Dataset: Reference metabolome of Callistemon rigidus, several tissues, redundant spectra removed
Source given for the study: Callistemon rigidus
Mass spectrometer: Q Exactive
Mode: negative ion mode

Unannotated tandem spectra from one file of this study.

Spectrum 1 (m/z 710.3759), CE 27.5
[61.988,100|69.140,2]

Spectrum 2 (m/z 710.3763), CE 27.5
[61.988,100]

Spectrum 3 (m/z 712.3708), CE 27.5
[61.988,100|649.374,4]

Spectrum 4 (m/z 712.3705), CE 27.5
[61.988,100|649.374,3]

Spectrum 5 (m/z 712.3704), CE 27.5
[61.988,100|649.375,7]

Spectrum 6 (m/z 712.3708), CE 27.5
[61.988,100|649.374,8|650.378,3]

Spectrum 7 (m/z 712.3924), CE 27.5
[61.988,100]

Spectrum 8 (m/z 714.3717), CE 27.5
[61.988,100|492.331,2]

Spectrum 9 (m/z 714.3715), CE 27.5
[61.988,100|492.331,3|490.326,2|491.329,2]

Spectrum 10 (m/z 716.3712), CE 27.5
[61.988,100|82.954,3]

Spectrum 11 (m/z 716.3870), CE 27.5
[211.134,100|61.988,10|447.224,10|212.138,6|183.139,4|71.014,4|253.093,3|623.345,2]

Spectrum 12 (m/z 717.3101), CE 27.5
[717.310,100|115.921,61|99.926,49|133.029,6|116.921,4|100.926,3|673.321,3|537.270,3|100.934,2|96.960,2|262.965,2|116.929,2|161.024,2]

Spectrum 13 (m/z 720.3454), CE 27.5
[61.988,100]

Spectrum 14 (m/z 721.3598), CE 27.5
[88.988,100|60.993,19|68.996,2]

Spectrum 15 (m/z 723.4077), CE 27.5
[61.988,100]

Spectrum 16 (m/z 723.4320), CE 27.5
[209.118,100|277.217,46|227.129,10|210.122,7|253.093,7|278.221,5|83.050,5|163.113,4|59.014,3|71.014,2|165.128,2|101.024,2|89.025,2]

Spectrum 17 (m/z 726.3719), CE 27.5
[61.988,100|253.108,4|491.193,2]

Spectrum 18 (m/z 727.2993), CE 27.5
[161.025,100|547.219,62|61.988,42|133.030,31|727.297,21|135.045,19|179.035,15|548.222,12|59.014,8|505.347,7|162.028,6|164.048,6|504.342,5|221.046,4|134.038,4|546.209,4|149.025,3|177.055,3]

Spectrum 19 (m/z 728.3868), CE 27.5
[61.988,100|506.348,4|96.960,3|505.345,3|59.014,3|504.342,2]

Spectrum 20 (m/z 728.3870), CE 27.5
[61.988,100]

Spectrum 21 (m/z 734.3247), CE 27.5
[61.988,100]

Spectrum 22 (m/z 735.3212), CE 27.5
[116.929,100|99.926,12|117.929,6]

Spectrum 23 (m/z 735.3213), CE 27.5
[116.929,100|99.926,13|117.929,7|123.116,2|195.065,2|438.005,2]

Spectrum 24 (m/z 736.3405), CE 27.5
[61.988,100]

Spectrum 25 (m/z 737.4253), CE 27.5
[209.119,100|209.082,57|181.087,54|255.233,52|61.988,33|111.045,29|225.077,28|195.067,25|78.959,23|227.128,21|737.427,17|519.020,16|277.216,16|706.530,16|207.066,15|627.334,14|518.201,14|62.921,13]

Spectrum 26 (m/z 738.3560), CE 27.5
[61.988,100]

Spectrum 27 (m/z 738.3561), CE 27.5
[61.988,100]

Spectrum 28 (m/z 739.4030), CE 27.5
[61.988,100]

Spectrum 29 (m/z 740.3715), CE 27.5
[61.988,100]

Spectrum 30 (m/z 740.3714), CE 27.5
[61.988,100]
